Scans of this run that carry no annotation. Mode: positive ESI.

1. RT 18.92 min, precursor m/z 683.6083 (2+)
100.1119   75, 105.0697   32, 131.0853   24, 365.3599   21, 381.3835   41, 382.3863   90, 383.3894   58, 384.3255   100, 401.3519   32, 647.6350   95

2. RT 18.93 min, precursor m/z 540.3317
54.2626   76, 77.3100   91, 79.2831   85, 110.7991   96, 127.3883   78, 148.9340   85, 165.5253   85, 174.4122   82, 272.5930   100, 276.8546   84

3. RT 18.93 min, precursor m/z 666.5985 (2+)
100.1119   100, 101.1152   16, 117.1384   21, 365.3592   16, 367.3752   17, 381.3830   47, 382.3864   67, 383.3989   47, 384.4020   70, 648.6469   78

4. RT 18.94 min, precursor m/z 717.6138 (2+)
105.0697   100, 131.0848   21, 372.3264   25, 382.3091   19, 384.3248   90, 385.3290   47, 386.3411   43, 387.3444   56, 401.3515   45, 417.3474   28

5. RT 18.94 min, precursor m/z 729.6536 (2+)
105.0697   45, 117.0697   20, 131.0852   24, 384.3252   100, 385.3285   33, 386.3417   37, 401.3519   38, 402.3549   13, 412.3553   44, 429.3842   20

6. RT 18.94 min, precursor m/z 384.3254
59.0492   93, 73.0283   43, 103.0757   100, 172.1476   36, 241.1664   35, 268.9422   37, 355.6530   35, 356.0484   36, 359.0731   40, 384.3236   56

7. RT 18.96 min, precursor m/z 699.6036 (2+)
105.0698   83, 117.0696   23, 122.0961   14, 131.0854   21, 145.1007   16, 382.3091   30, 384.3255   100, 399.3352   28, 400.3614   33, 401.3495   33

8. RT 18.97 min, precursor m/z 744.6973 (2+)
59.0605   10, 60.0810   13, 105.0697   52, 131.0852   13, 355.2968   13, 384.3253   76, 386.3411   100, 400.3572   10, 401.3521   35, 403.3665   26

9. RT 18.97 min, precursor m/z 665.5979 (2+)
55.0544   3, 83.0855   4, 100.1119   89, 117.1384   22, 364.3567   23, 366.3727   24, 381.3831   100, 383.3988   93, 384.3244   3, 647.6437   66

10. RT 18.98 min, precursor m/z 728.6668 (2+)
105.0697   30, 117.0694   11, 131.0854   15, 145.1015   9, 355.2989   11, 382.3831   7, 384.3253   100, 386.3416   13, 401.3517   47, 647.6279   6

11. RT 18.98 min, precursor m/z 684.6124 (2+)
100.1119   34, 105.0696   56, 117.0694   32, 131.0855   34, 382.3852   42, 383.3903   50, 384.3251   85, 385.3293   100, 402.3549   24, 648.6386   42

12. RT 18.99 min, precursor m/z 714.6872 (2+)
105.0698   67, 122.0964   7, 131.0854   6, 384.3236   20, 385.3276   11, 386.3411   100, 402.3567   6, 403.3664   17, 414.3726   19, 415.3755   34

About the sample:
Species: Homo sapiens
Instrument: Thermo Q Exactive Orbitrap
Run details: genotype: wild type; material: lung cancer cells; treatment: 13C3 serine tracer; time: 24 hours; strain: A549; method: reversed phase C30, positive mode
Project: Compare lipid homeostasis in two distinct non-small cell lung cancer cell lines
